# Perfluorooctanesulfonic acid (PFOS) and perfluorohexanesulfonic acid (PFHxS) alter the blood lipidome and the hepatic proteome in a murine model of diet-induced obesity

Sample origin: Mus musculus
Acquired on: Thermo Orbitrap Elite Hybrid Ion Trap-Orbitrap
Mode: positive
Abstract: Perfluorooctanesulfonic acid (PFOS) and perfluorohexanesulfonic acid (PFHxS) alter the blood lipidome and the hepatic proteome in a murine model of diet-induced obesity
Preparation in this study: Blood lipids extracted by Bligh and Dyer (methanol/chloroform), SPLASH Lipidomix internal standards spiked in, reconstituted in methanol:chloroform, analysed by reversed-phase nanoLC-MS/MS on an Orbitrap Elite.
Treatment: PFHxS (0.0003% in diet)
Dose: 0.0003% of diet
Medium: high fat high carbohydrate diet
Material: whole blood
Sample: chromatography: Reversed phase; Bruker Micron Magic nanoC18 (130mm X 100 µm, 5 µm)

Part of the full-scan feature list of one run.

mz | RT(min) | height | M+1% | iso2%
581.364 | 39.30 | 8.5e3 | 31 | -
445.313 | 39.30 | 6.3e3 | - | -
625.390 | 39.30 | 4.7e3 | - | -
710.147 | 39.30 | 4.2e3 | - | -
788.616 | 39.30 | 3.0e3 | - | -
489.339 | 39.30 | 2.9e3 | - | -
607.115 | 39.30 | 2.7e3 | - | -
383.128 | 39.30 | 2.2e3 | - | -
495.327 | 39.30 | 2.2e3 | - | -
929.265 | 39.30 | 1.8e3 | - | -
469.136 | 39.30 | 1.6e3 | - | -
355.494 | 39.30 | 1.3e3 | - | -
813.618 | 39.30 | 1.2e3 | - | -
791.475 | 39.30 | 1.1e3 | - | -
748.611 | 39.30 | 1.0e3 | - | -
401.288 | 39.38 | 1.0e4 | - | -
537.339 | 39.38 | 8.4e3 | - | -
550.328 | 39.38 | 1.8e3 | - | -
383.101 | 39.38 | 8.2e2 | - | -
400.342 | 39.41 | 8.2e3 | - | -
357.260 | 39.41 | 4.0e3 | - | -
635.128 | 39.45 | 2.5e4 | - | -
568.338 | 39.45 | 1.7e4 | 27 | -
493.313 | 39.45 | 1.6e4 | - | -
746.604 | 39.45 | 1.5e4 | 42 | -
873.200 | 39.45 | 1.4e4 | 83 | 63
431.069 | 39.45 | 1.4e4 | - | -
449.287 | 39.45 | 1.3e4 | - | -
784.584 | 39.45 | 1.3e4 | 54 | -
709.166 | 39.45 | 1.1e4 | - | -
818.211 | 39.45 | 1.0e4 | - | -
494.324 | 39.45 | 1.0e4 | - | -
405.262 | 39.45 | 1.0e4 | - | -
595.137 | 39.45 | 9.5e3 | 36 | -
709.147 | 39.45 | 9.5e3 | - | -
553.389 | 39.45 | 9.2e3 | - | -
725.162 | 39.45 | 9.1e3 | 71 | -
652.144 | 39.45 | 9.0e3 | - | -
506.086 | 39.45 | 8.8e3 | - | -
534.969 | 39.45 | 8.5e3 | - | -
537.149 | 39.45 | 7.6e3 | - | -
531.117 | 39.45 | 7.6e3 | - | -
361.234 | 39.45 | 6.8e3 | - | -
806.567 | 39.45 | 6.1e3 | - | -
808.584 | 39.45 | 6.1e3 | 52 | -
800.181 | 39.45 | 6.1e3 | 48 | -
778.228 | 39.45 | 5.7e3 | - | -
799.181 | 39.45 | 5.6e3 | - | -
375.077 | 39.45 | 5.5e3 | - | -
949.216 | 39.45 | 5.2e3 | - | -
362.024 | 39.45 | 5.2e3 | - | -
619.096 | 39.45 | 5.1e3 | - | -
433.047 | 39.45 | 4.9e3 | - | -
374.103 | 39.45 | 4.6e3 | - | -
480.157 | 39.45 | 4.5e3 | - | -
654.123 | 39.45 | 4.5e3 | - | -
396.068 | 39.45 | 4.4e3 | - | -
638.108 | 39.45 | 4.3e3 | - | -
774.599 | 39.45 | 4.0e3 | 57 | -
404.978 | 39.45 | 3.5e3 | - | -
740.520 | 39.45 | 3.2e3 | - | -
552.019 | 39.45 | 3.2e3 | - | -
521.342 | 39.45 | 3.2e3 | - | -
402.020 | 39.45 | 2.9e3 | - | -
858.582 | 39.45 | 2.9e3 | - | -
547.075 | 39.45 | 2.9e3 | - | -
545.115 | 39.45 | 2.8e3 | - | -
361.060 | 39.45 | 2.8e3 | - | -
397.117 | 39.45 | 2.8e3 | - | -
766.537 | 39.45 | 2.7e3 | - | -
834.599 | 39.45 | 2.7e3 | - | -
507.065 | 39.45 | 2.7e3 | - | -
637.145 | 39.45 | 2.6e3 | - | -
631.112 | 39.45 | 2.6e3 | - | -
711.111 | 39.45 | 2.5e3 | - | -
733.555 | 39.45 | 2.4e3 | - | -
549.057 | 39.45 | 2.3e3 | - | -
760.200 | 39.45 | 2.3e3 | - | -
654.141 | 39.45 | 2.2e3 | - | -
816.573 | 39.45 | 2.2e3 | - | -
697.059 | 39.45 | 2.2e3 | - | -
765.155 | 39.45 | 2.2e3 | - | -
934.220 | 39.45 | 2.2e3 | - | -
493.013 | 39.45 | 2.2e3 | - | -
738.467 | 39.45 | 2.1e3 | - | -
1262.324 | 39.45 | 2.1e3 | - | -
354.663 | 39.45 | 2.1e3 | - | -
548.059 | 39.45 | 2.1e3 | - | -
606.553 | 39.45 | 2.0e3 | - | -
455.065 | 39.45 | 1.9e3 | - | -
523.097 | 39.45 | 1.9e3 | - | -
354.655 | 39.45 | 1.9e3 | - | -
478.997 | 39.45 | 1.8e3 | - | -
492.034 | 39.45 | 1.8e3 | - | -
483.152 | 39.45 | 1.7e3 | - | -
354.347 | 39.45 | 1.7e3 | - | -
438.298 | 39.45 | 1.7e3 | - | -
354.614 | 39.45 | 1.6e3 | - | -
705.210 | 39.45 | 1.6e3 | - | -
354.608 | 39.45 | 1.6e3 | - | -
